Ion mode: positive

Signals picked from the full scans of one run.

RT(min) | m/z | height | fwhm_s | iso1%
7.87 | 438.501 | 6.5e3 | 3 | 33
7.87 | 457.349 | 6.0e3 | 3 | 27
7.87 | 217.104 | 5.5e3 | 3 | -
7.87 | 236.073 | 3.5e3 | 5 | -
7.87 | 452.394 | 3.2e3 | 3 | -
7.87 | 435.369 | 2.6e3 | 3 | -
7.87 | 345.212 | 2.4e3 | 4 | -
7.87 | 795.510 | 2.2e3 | 28 | -
7.87 | 539.349 | 7.7e3 | 3 | -
7.87 | 355.069 | 4.1e3 | 3 | 33
7.88 | 559.130 | 1.3e4 | 3 | 44
7.88 | 371.098 | 5.1e3 | 2 | 30
7.88 | 484.470 | 4.6e3 | 4 | 38
7.88 | 391.340 | 2.8e3 | 3 | -
7.88 | 218.151 | 2.5e3 | 4 | -
7.88 | 863.508 | 4.0e3 | 28 | 53
7.88 | 369.296 | 3.1e3 | 3 | -
7.89 | 329.270 | 2.9e3 | 14 | -
7.89 | 437.188 | 2.6e3 | 2 | -
7.89 | 799.543 | 6.6e3 | 29 | -
7.89 | 284.910 | 2.9e3 | 9 | -
7.90 | 99.513 | 9.7e3 | 31 | -
7.90 | 796.518 | 5.6e3 | 30 | -
7.90 | 622.444 | 2.2e3 | 34 | -
7.90 | 140.997 | 1.2e4 | 90 | -
7.90 | 220.023 | 3.1e3 | 34 | -
7.90 | 844.524 | 2.4e3 | 6 | -
7.91 | 666.474 | 5.4e3 | 7 | -
7.91 | 728.566 | 4.4e3 | 12 | -
7.91 | 825.481 | 2.7e3 | 31 | 66
7.91 | 229.142 | 5.3e3 | 24 | -
7.91 | 516.389 | 3.6e3 | 24 | -
7.91 | 236.073 | 3.5e3 | 2 | -
7.92 | 868.543 | 7.4e3 | 32 | -
7.92 | 699.530 | 4.2e3 | 13 | -
7.92 | 145.954 | 3.7e3 | 29 | -
7.92 | 384.307 | 2.4e3 | 22 | -
7.93 | 742.534 | 5.6e3 | 36 | -
7.93 | 472.363 | 5.3e3 | 23 | -
7.93 | 167.989 | 3.2e3 | 18 | -
7.93 | 143.959 | 8.3e3 | 31 | -
7.93 | 718.573 | 2.2e3 | 29 | -
7.94 | 565.362 | 7.6e3 | 3 | 34
7.94 | 428.335 | 6.1e3 | 24 | -
7.94 | 284.913 | 2.6e3 | 3 | -
7.95 | 125.085 | 9.8e3 | 49 | -
7.95 | 471.328 | 3.1e3 | 6 | -
7.95 | 865.523 | 2.9e3 | 8 | -
7.95 | 792.580 | 4.4e3 | 14 | -
7.95 | 165.112 | 2.6e3 | 27 | -
7.96 | 142.988 | 5.3e3 | 31 | -
7.96 | 627.531 | 4.0e3 | 3 | -
7.96 | 91.009 | 2.6e3 | 30 | -
7.96 | 560.409 | 2.4e3 | 4 | -
7.96 | 638.451 | 2.1e3 | 14 | -
7.96 | 893.558 | 4.0e3 | 25 | -
7.97 | 111.021 | 5.0e3 | 32 | -
7.97 | 166.107 | 3.8e3 | 24 | -
7.97 | 112.018 | 2.1e3 | 32 | -
7.98 | 217.104 | 5.7e3 | 4 | -
7.98 | 280.095 | 3.1e3 | 3 | -
7.98 | 797.517 | 2.2e3 | 33 | -
7.98 | 452.517 | 4.6e3 | 4 | 35
7.98 | 824.554 | 4.0e3 | 30 | -
7.99 | 851.556 | 3.9e3 | 10 | -
7.99 | 740.528 | 2.8e3 | 22 | -
7.99 | 284.910 | 2.7e3 | 9 | -
8.00 | 186.981 | 6.3e3 | 32 | -
8.01 | 280.099 | 6.6e3 | 13 | -
8.01 | 122.098 | 2.5e3 | 3 | -
8.01 | 812.553 | 9.4e3 | 21 | 35
8.01 | 389.198 | 5.9e3 | 2 | 25
8.01 | 666.481 | 5.1e3 | 2 | -
8.01 | 377.241 | 4.8e3 | 2 | -
8.01 | 814.565 | 4.3e3 | 15 | -
8.01 | 627.538 | 3.9e3 | 2 | -
8.02 | 790.564 | 1.1e4 | 24 | 32
8.02 | 333.277 | 8.1e3 | 3 | 19
8.02 | 774.543 | 4.5e3 | 32 | -
8.02 | 763.603 | 3.9e3 | 46 | -
8.02 | 813.683 | 3.0e3 | 53 | -
8.02 | 789.621 | 2.3e3 | 55 | -
8.02 | 282.281 | 2.3e3 | 10 | -
8.02 | 882.491 | 4.0e3 | 32 | 73
8.02 | 816.585 | 4.0e3 | 33 | -
8.03 | 750.539 | 6.9e3 | 36 | -
8.03 | 770.500 | 6.4e3 | 18 | -
8.03 | 422.302 | 3.8e3 | 6 | 26
8.03 | 217.104 | 5.3e3 | 2 | -
8.03 | 471.333 | 3.2e3 | 10 | -
8.04 | 665.466 | 7.1e3 | 48 | -
8.04 | 560.417 | 3.0e3 | 6 | 49
8.04 | 627.531 | 4.0e3 | 11 | -
8.06 | 751.539 | 2.5e3 | 12 | -
8.06 | 560.409 | 2.9e3 | 6 | -
8.06 | 163.098 | 2.6e3 | 212 | -
8.06 | 478.326 | 2.5e3 | 5 | -
8.06 | 865.515 | 2.4e3 | 9 | -
8.07 | 603.531 | 3.0e3 | 5 | -
8.07 | 230.141 | 2.3e3 | 15 | -
8.08 | 847.541 | 4.0e3 | 15 | -
8.08 | 772.615 | 3.8e3 | 32 | -
8.08 | 836.606 | 3.4e3 | 22 | 29
8.08 | 364.262 | 2.4e3 | 25 | -
8.09 | 466.535 | 6.5e3 | 3 | 36
8.09 | 796.623 | 3.2e3 | 4 | -
8.09 | 301.076 | 4.7e3 | 102 | -
8.09 | 876.571 | 3.0e3 | 24 | -
8.09 | 858.586 | 2.5e3 | 12 | -
8.10 | 754.534 | 1.3e4 | 35 | 30
8.10 | 915.541 | 6.9e3 | 15 | 45
8.10 | 794.596 | 6.9e3 | 34 | -
8.10 | 771.498 | 5.6e3 | 14 | -
8.10 | 814.568 | 3.7e3 | 7 | -
8.10 | 899.560 | 2.4e3 | 4 | -
8.10 | 414.271 | 2.1e3 | 20 | -
8.10 | 540.533 | 1.2e4 | 4 | 34
8.10 | 848.542 | 4.6e3 | 25 | -
8.11 | 194.154 | 1.3e4 | 95 | -
8.12 | 625.518 | 3.9e3 | 20 | -
8.12 | 835.600 | 8.7e3 | 19 | -
8.13 | 846.536 | 9.0e3 | 17 | -
8.13 | 642.514 | 2.9e3 | 3 | 32
8.14 | 625.390 | 1.3e4 | 42 | -
8.14 | 740.525 | 8.6e3 | 17 | -
8.14 | 808.873 | 8.5e3 | 10 | -
8.14 | 741.531 | 7.6e3 | 40 | -
8.14 | 339.182 | 5.5e3 | 3 | 18
8.14 | 349.184 | 2.2e3 | 33 | -
8.15 | 380.210 | 8.9e3 | 3 | 22
8.15 | 792.562 | 7.9e3 | 14 | -
8.15 | 770.571 | 7.2e3 | 15 | -
8.15 | 898.551 | 6.6e3 | 10 | 46
8.15 | 265.253 | 5.1e3 | 3 | 24
8.15 | 793.553 | 4.2e3 | 14 | -
8.15 | 772.522 | 3.9e3 | 5 | -
8.15 | 669.415 | 7.7e3 | 48 | -
8.15 | 713.445 | 3.9e3 | 20 | -
8.15 | 220.023 | 3.5e3 | 22 | -
8.15 | 599.502 | 3.1e3 | 58 | 44
8.15 | 731.526 | 2.8e3 | 8 | -
8.15 | 158.154 | 2.6e3 | 99 | -
8.16 | 706.589 | 8.1e3 | 33 | -
8.16 | 626.394 | 4.0e3 | 43 | -
8.16 | 598.490 | 3.5e3 | 3 | -
8.16 | 818.599 | 3.2e3 | 28 | -
8.16 | 218.151 | 2.9e3 | 34 | -
8.17 | 745.480 | 3.4e3 | 7 | -
8.18 | 873.542 | 3.3e3 | 21 | -
8.18 | 554.464 | 3.8e3 | 3 | 29
8.18 | 772.614 | 3.6e3 | 16 | 46
8.18 | 796.623 | 2.6e3 | 3 | -
8.18 | 560.410 | 2.5e3 | 3 | -
8.19 | 229.139 | 6.1e3 | 3 | -
8.19 | 354.285 | 6.0e3 | 79 | -
8.19 | 812.608 | 5.0e3 | 14 | -
8.19 | 904.482 | 2.1e3 | 8 | -
8.20 | 510.437 | 3.0e3 | 3 | -
8.20 | 480.548 | 2.9e3 | 3 | 38
8.20 | 236.073 | 4.6e3 | 24 | -
8.20 | 400.304 | 3.5e3 | 53 | -
8.20 | 735.586 | 3.5e3 | 19 | -
8.21 | 872.537 | 6.9e3 | 20 | -
8.21 | 383.204 | 5.1e3 | 25 | -
8.21 | 681.576 | 3.6e3 | 3 | -
8.21 | 311.312 | 9.4e3 | 2 | -
8.22 | 516.388 | 3.3e3 | 9 | -
8.22 | 719.543 | 3.1e3 | 4 | 62
8.23 | 651.565 | 4.3e3 | 4 | 38
8.23 | 890.528 | 3.6e3 | 22 | -
8.23 | 804.839 | 2.6e3 | 13 | -
8.23 | 451.317 | 5.7e3 | 3 | 21
8.23 | 473.300 | 5.5e3 | 3 | -
8.23 | 383.370 | 2.3e3 | 4 | -
8.25 | 821.526 | 4.1e3 | 20 | -
8.25 | 445.332 | 3.3e3 | 10 | -
8.25 | 383.366 | 2.2e3 | 11 | -
8.25 | 719.627 | 1.1e4 | 3 | 43
8.25 | 718.539 | 9.3e3 | 14 | -
8.25 | 889.526 | 7.7e3 | 22 | -
8.26 | 692.521 | 2.2e3 | 14 | -
8.27 | 820.522 | 1.0e4 | 20 | -
8.27 | 512.501 | 3.4e3 | 4 | 33
8.28 | 149.081 | 4.2e3 | 32 | -
8.28 | 166.106 | 4.3e3 | 4 | -
8.28 | 280.098 | 2.6e3 | 10 | -
8.29 | 494.564 | 1.2e4 | 3 | 33
8.29 | 450.292 | 5.6e3 | 91 | -
8.30 | 336.325 | 8.4e3 | 3 | 20
8.31 | 745.558 | 6.8e3 | 14 | -
8.31 | 280.095 | 2.5e3 | 4 | -
8.32 | 247.167 | 3.8e3 | 67 | -
8.34 | 677.558 | 5.2e3 | 10 | 38
8.34 | 699.539 | 2.9e3 | 8 | -
8.34 | 814.565 | 2.2e3 | 5 | -
8.35 | 217.104 | 5.0e3 | 3 | -
8.36 | 610.577 | 3.4e3 | 3 | -
8.36 | 814.574 | 2.6e3 | 1 | -
8.37 | 229.139 | 6.6e3 | 2 | -
8.37 | 856.573 | 2.7e3 | 2 | -
8.37 | 406.263 | 4.3e3 | 27 | -
8.37 | 236.070 | 4.1e3 | 3 | -
8.37 | 312.090 | 2.9e3 | 4 | 24
8.38 | 718.546 | 3.5e3 | 4 | -
8.38 | 702.551 | 2.2e3 | 5 | -
8.39 | 850.558 | 3.9e3 | 3 | -
8.39 | 633.150 | 3.0e3 | 2 | 55
8.39 | 516.387 | 2.7e3 | 9 | -
8.39 | 371.098 | 2.1e3 | 2 | -
8.40 | 371.104 | 2.2e3 | 3 | -
8.41 | 236.073 | 4.6e3 | 19 | -
8.42 | 669.415 | 3.7e3 | 22 | -
8.43 | 814.568 | 3.5e3 | 11 | -
8.43 | 793.589 | 2.9e3 | 12 | -
8.43 | 299.140 | 2.4e3 | 2 | -
8.44 | 229.139 | 6.7e3 | 3 | -
8.44 | 166.106 | 4.2e3 | 11 | -
8.45 | 230.141 | 2.3e3 | 12 | -
8.45 | 792.584 | 7.7e3 | 15 | -
8.45 | 776.583 | 6.0e3 | 3 | 18
8.45 | 280.098 | 2.4e3 | 3 | -
8.47 | 737.514 | 5.0e3 | 4 | 42
8.47 | 217.107 | 5.6e3 | 33 | -
8.48 | 229.142 | 6.8e3 | 2 | -
8.48 | 721.646 | 2.8e3 | 4 | -
8.49 | 693.492 | 9.1e3 | 4 | 35
8.51 | 312.330 | 7.3e3 | 2 | -
8.51 | 393.214 | 6.5e3 | 2 | -
8.51 | 366.376 | 4.6e3 | 2 | -
8.51 | 280.095 | 4.2e3 | 4 | -
8.51 | 316.932 | 3.6e3 | 2 | -
8.51 | 382.319 | 2.7e3 | 23 | -
8.51 | 100.112 | 2.6e3 | 42 | -
8.51 | 179.066 | 2.2e3 | 2 | -
8.51 | 665.462 | 5.8e3 | 27 | -
8.51 | 607.390 | 3.0e3 | 10 | 39
8.52 | 194.154 | 9.7e3 | 108 | -
8.52 | 685.434 | 8.9e3 | 9 | 39
8.52 | 471.333 | 3.7e3 | 23 | -
8.52 | 425.214 | 3.4e3 | 40 | -
8.52 | 516.383 | 2.4e3 | 2 | -
8.52 | 473.361 | 7.2e3 | 4 | 23
8.52 | 512.427 | 5.8e3 | 4 | 33
8.52 | 427.305 | 5.6e3 | 87 | -
8.52 | 584.488 | 5.1e3 | 4 | 34
8.52 | 540.462 | 4.6e3 | 4 | 32
8.52 | 383.278 | 3.5e3 | 6 | 38
8.52 | 628.515 | 3.4e3 | 4 | 33
8.52 | 713.446 | 2.1e3 | 23 | -
8.53 | 515.359 | 2.2e3 | 24 | -
8.53 | 357.137 | 6.1e3 | 95 | -
8.54 | 516.389 | 2.5e3 | 12 | -
8.54 | 796.519 | 2.1e3 | 18 | -
8.56 | 229.142 | 6.6e3 | 14 | -
8.56 | 730.538 | 2.4e3 | 8 | -
8.58 | 217.104 | 5.0e3 | 2 | -
8.59 | 638.608 | 2.8e3 | 4 | 51
8.59 | 149.023 | 9.3e3 | 3 | -
8.59 | 220.023 | 3.9e3 | 12 | -
8.59 | 167.032 | 2.7e3 | 4 | -
8.60 | 413.474 | 7.9e3 | 2 | -
8.60 | 429.241 | 3.8e3 | 3 | 31
8.60 | 121.028 | 3.0e3 | 3 | -
8.61 | 383.203 | 2.3e3 | 2 | -
8.61 | 393.294 | 3.2e3 | 3 | 19
8.61 | 689.557 | 3.0e3 | 7 | -
8.65 | 401.336 | 2.2e3 | 3 | -
8.66 | 248.055 | 3.6e3 | 141 | 16
8.66 | 822.531 | 3.1e3 | 12 | 40
8.66 | 220.026 | 4.3e3 | 8 | -
8.66 | 235.043 | 2.4e3 | 66 | -
8.67 | 459.301 | 5.8e3 | 3 | 31
8.68 | 403.240 | 2.2e3 | 4 | 39
8.72 | 236.073 | 3.4e3 | 34 | -
8.76 | 321.315 | 1.2e4 | 3 | 24
8.76 | 550.628 | 8.7e3 | 4 | 40
8.76 | 303.305 | 2.4e3 | 3 | -
8.76 | 669.424 | 2.4e3 | 2 | -
8.77 | 229.139 | 5.1e3 | 3 | -
8.78 | 220.023 | 4.1e3 | 10 | -
8.80 | 669.415 | 2.4e3 | 4 | -
8.81 | 664.456 | 3.2e3 | 2 | -
8.82 | 621.437 | 2.2e3 | 16 | -
8.84 | 312.327 | 9.3e3 | 4 | 24
8.84 | 664.465 | 3.1e3 | 16 | -
8.85 | 706.534 | 4.0e3 | 21 | 41
8.86 | 220.023 | 4.4e3 | 23 | 14
8.87 | 441.297 | 4.6e3 | 7 | 26
8.87 | 419.315 | 3.0e3 | 7 | 29
8.88 | 220.026 | 4.3e3 | 3 | -
8.89 | 229.139 | 4.8e3 | 3 | -
8.94 | 520.509 | 7.6e3 | 6 | 36
8.96 | 354.286 | 2.3e3 | 32 | -
9.00 | 332.335 | 1.1e4 | 2 | -
9.00 | 338.346 | 7.7e3 | 2 | -
9.00 | 312.328 | 6.4e3 | 1 | 24
9.00 | 280.096 | 5.9e3 | 2 | -
9.00 | 393.209 | 5.4e3 | 2 | -
9.00 | 167.996 | 4.1e3 | 2 | -
9.00 | 133.064 | 3.0e3 | 5 | -
9.03 | 229.142 | 4.8e3 | 13 | -
9.03 | 217.107 | 4.3e3 | 3 | -
9.05 | 270.282 | 2.1e3 | 3 | -
9.06 | 217.104 | 4.7e3 | 3 | -
9.08 | 147.932 | 5.4e3 | 101 | -
9.08 | 149.931 | 6.0e3 | 63 | -
9.11 | 756.544 | 2.1e3 | 7 | -
9.14 | 217.107 | 4.3e3 | 4 | -
9.15 | 229.139 | 4.3e3 | 2 | -
9.18 | 270.279 | 2.4e3 | 3 | -
9.24 | 794.607 | 2.1e3 | 21 | -
9.24 | 756.551 | 2.3e3 | 12 | -
9.26 | 217.104 | 4.6e3 | 7 | -
9.29 | 102.092 | 2.3e3 | 27 | -
9.29 | 166.101 | 3.7e3 | 1 | -
9.30 | 220.023 | 4.2e3 | 10 | -
9.32 | 217.107 | 5.2e3 | 3 | -
9.33 | 229.142 | 5.2e3 | 3 | -
9.35 | 768.587 | 2.4e3 | 14 | 48
9.36 | 236.073 | 3.1e3 | 12 | -
9.37 | 217.107 | 5.7e3 | 2 | -
9.42 | 742.570 | 3.3e3 | 5 | 48
9.44 | 220.023 | 4.0e3 | 2 | -
9.46 | 742.574 | 3.4e3 | 13 | -
9.50 | 220.026 | 4.1e3 | 4 | -
9.50 | 332.335 | 1.0e4 | 2 | -
9.50 | 167.994 | 5.1e3 | 1 | -
9.50 | 310.311 | 5.1e3 | 2 | -
9.50 | 132.055 | 4.2e3 | 1 | -
9.50 | 316.931 | 4.0e3 | 1 | -
9.50 | 318.933 | 3.9e3 | 2 | -
9.50 | 133.064 | 2.6e3 | 5 | -
9.51 | 109.076 | 4.7e3 | 172 | -
9.51 | 734.570 | 3.2e3 | 30 | -
9.51 | 413.265 | 2.8e3 | 33 | -
9.52 | 166.107 | 4.9e3 | 16 | -
9.52 | 199.188 | 3.2e3 | 68 | 12
9.52 | 136.021 | 3.7e3 | 171 | -
9.56 | 532.406 | 1.4e4 | 3 | 29
9.56 | 569.368 | 3.5e3 | 3 | 36
9.58 | 756.549 | 2.2e3 | 4 | 39
9.59 | 783.561 | 2.6e3 | 2 | -
9.59 | 235.043 | 2.2e3 | 89 | -
9.60 | 229.142 | 7.3e3 | 11 | -
9.63 | 166.102 | 4.4e3 | 3 | -
9.63 | 220.023 | 4.5e3 | 3 | -
9.64 | 746.569 | 2.6e3 | 8 | -
9.68 | 220.026 | 4.0e3 | 1 | -
9.71 | 217.107 | 6.6e3 | 2 | -
9.72 | 783.561 | 2.5e3 | 3 | -
9.74 | 220.023 | 4.3e3 | 6 | -
9.75 | 229.142 | 6.2e3 | 8 | -
9.76 | 217.104 | 7.1e3 | 19 | -
9.76 | 783.572 | 2.5e3 | 3 | -
9.78 | 811.601 | 3.4e3 | 36 | -
9.79 | 166.103 | 4.7e3 | 5 | -
9.80 | 164.119 | 2.2e3 | 54 | -
9.81 | 236.073 | 3.8e3 | 20 | 14
9.81 | 123.091 | 9.4e3 | 142 | -
9.81 | 137.107 | 3.1e3 | 142 | -
9.82 | 229.139 | 6.0e3 | 8 | -
9.82 | 832.582 | 5.9e3 | 21 | -
9.82 | 781.548 | 2.9e3 | 2 | -
9.84 | 810.596 | 8.1e3 | 39 | -
9.85 | 833.586 | 2.8e3 | 24 | 54
9.88 | 744.590 | 3.6e3 | 22 | -
9.90 | 217.107 | 7.2e3 | 13 | -
9.90 | 229.139 | 6.1e3 | 4 | -
9.93 | 766.571 | 2.6e3 | 24 | -
10.00 | 338.346 | 1.2e4 | 3 | -
10.00 | 312.331 | 8.9e3 | 1 | -
10.00 | 310.315 | 7.1e3 | 2 | -
10.00 | 393.216 | 6.9e3 | 1 | -
10.00 | 280.099 | 6.8e3 | 2 | -
10.00 | 132.055 | 3.9e3 | 3 | -
10.00 | 375.211 | 3.7e3 | 2 | -
10.00 | 382.315 | 2.9e3 | 2 | -
10.00 | 133.063 | 2.9e3 | 3 | -
10.01 | 149.081 | 4.2e3 | 116 | -
10.01 | 229.142 | 7.6e3 | 19 | 23
10.02 | 220.023 | 4.6e3 | 42 | -
10.02 | 406.264 | 2.3e3 | 35 | -
10.03 | 166.106 | 4.8e3 | 12 | -
10.03 | 532.386 | 6.6e3 | 43 | 32
10.03 | 444.334 | 2.9e3 | 3 | 31
10.04 | 217.104 | 7.1e3 | 6 | -
10.05 | 247.167 | 2.2e3 | 42 | -
10.06 | 166.107 | 4.3e3 | 12 | -
10.10 | 722.556 | 2.4e3 | 5 | 39
10.21 | 430.378 | 6.3e3 | 4 | 24
10.22 | 444.329 | 3.1e3 | 17 | 27
10.22 | 429.373 | 8.9e3 | 4 | -
10.22 | 229.142 | 6.9e3 | 5 | -
10.24 | 217.104 | 6.7e3 | 4 | -
10.24 | 166.102 | 4.4e3 | 7 | -
10.24 | 762.588 | 2.5e3 | 14 | -
10.25 | 248.055 | 3.0e3 | 8 | -
10.26 | 236.070 | 3.9e3 | 2 | -
10.36 | 166.102 | 3.7e3 | 3 | -
10.36 | 218.151 | 2.4e3 | 42 | -
